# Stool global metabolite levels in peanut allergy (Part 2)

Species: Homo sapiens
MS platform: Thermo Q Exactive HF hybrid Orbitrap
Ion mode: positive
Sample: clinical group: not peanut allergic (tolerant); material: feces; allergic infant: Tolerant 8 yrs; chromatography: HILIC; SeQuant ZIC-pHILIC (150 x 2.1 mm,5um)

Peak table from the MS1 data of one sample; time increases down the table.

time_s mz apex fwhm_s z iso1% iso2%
171 612.560 1.8e5 23 - - -
171 556.533 1.8e5 18 1 33 -
171 413.376 1.7e5 19 1 45 -
171 306.278 1.6e5 29 - - -
171 449.268 1.5e5 15 1 46 -
171 298.310 1.5e5 13 - - -
171 425.371 1.4e5 13 - - -
171 385.345 1.4e5 14 - - -
171 301.274 1.4e5 17 - - -
171 95.086 1.3e5 28 - - -
171 344.314 1.1e5 24 - - -
173 308.296 7.1e5 14 1 17 -
173 330.301 6.0e5 17 1 21 -
173 273.205 2.8e5 21 - - -
173 413.380 2.7e5 15 1 41 -
173 469.296 2.4e5 19 1 28 -
173 452.320 2.3e5 15 - - -
173 566.549 2.3e5 13 1 36 -
173 293.175 2.2e5 17 - - -
173 265.252 2.1e5 17 - - -
173 290.232 1.9e5 13 - - -
173 298.312 1.9e5 17 - - -
173 411.361 1.9e5 10 - - -
173 307.216 1.8e5 6 - - -
173 297.279 1.7e5 17 - - -
173 332.317 1.6e5 17 - - -
173 83.050 1.6e5 19 - - -
173 290.234 1.5e5 19 - - -
173 535.269 1.5e5 17 - - -
173 367.283 1.4e5 12 - - -
173 349.272 1.4e5 12 - - -
173 397.379 1.4e5 13 - - -
173 340.357 1.3e5 13 - - -
173 638.575 1.3e5 21 - - -
173 385.349 1.3e5 15 - - -
173 223.170 1.2e5 31 - - -
173 636.560 1.2e5 10 1 49 -
173 399.361 1.2e5 12 - - -
173 292.271 1.1e5 15 - - -
173 320.258 1.1e5 15 - - -
173 570.314 1.1e5 16 - - -
175 393.287 6.3e5 15 1 25 -
175 129.055 4.8e5 15 - - -
175 330.265 4.7e5 12 - - -
175 703.576 4.2e5 18 1 44 22
175 260.194 4.2e5 16 - - -
175 350.306 4.0e5 15 - - -
175 270.280 3.8e5 16 - - -
175 340.284 3.6e5 15 - - -
175 147.066 2.9e5 17 - - -
175 306.280 2.6e5 19 - - -
175 298.275 2.5e5 15 - - -
175 279.159 2.4e5 17 - - -
175 286.237 2.3e5 18 - - -
175 109.102 2.2e5 24 - - -
175 293.176 2.0e5 15 - - -
175 566.555 2.0e5 19 1 42 -
175 149.133 1.8e5 21 - - -
175 329.004 1.8e5 8 - - -
175 293.210 1.7e5 20 - - -
175 287.236 1.6e5 14 - - -
175 118.066 1.6e5 13 - - -
175 327.009 1.5e5 16 - - -
175 369.350 1.5e5 19 - - -
175 349.275 1.5e5 17 - - -
175 356.116 1.4e5 12 - - -
175 344.317 1.4e5 19 - - -
175 342.302 1.3e5 12 - - -
175 272.229 1.3e5 12 - - -
175 163.149 1.3e5 16 - - -
175 534.345 1.2e5 18 - - -
175 348.292 1.2e5 10 - - -
175 322.275 1.2e5 12 - - -
175 302.269 1.1e5 15 - - -
175 312.254 1.1e5 17 - - -
177 322.245 4.1e5 12 - - -
177 205.196 4.0e5 15 - - -
177 330.263 3.3e5 19 - - -
177 307.218 3.0e5 10 1 34 -
177 328.248 2.4e5 16 - - -
177 280.264 2.4e5 18 - - -
177 340.286 2.4e5 12 - - -
177 316.138 2.1e5 15 - - -
177 731.607 1.9e5 16 1 47 -
177 314.305 1.9e5 17 - - -
177 135.117 1.9e5 14 - - -
177 111.045 1.8e5 12 - - -
177 323.257 1.7e5 18 - - -
177 191.180 1.7e5 14 - - -
177 277.216 1.7e5 32 - - -
177 241.180 1.4e5 35 - - -
177 316.388 1.2e5 13 - - -
177 526.318 1.2e5 29 - - -
177 254.248 1.1e5 8 - - -
177 271.241 1.1e5 19 - - -
179 251.164 5.3e5 17 - - -
179 272.259 3.9e5 15 - - -
179 289.252 3.5e5 18 - - -
179 267.123 3.4e5 17 - - -
179 319.226 3.2e5 12 - - -
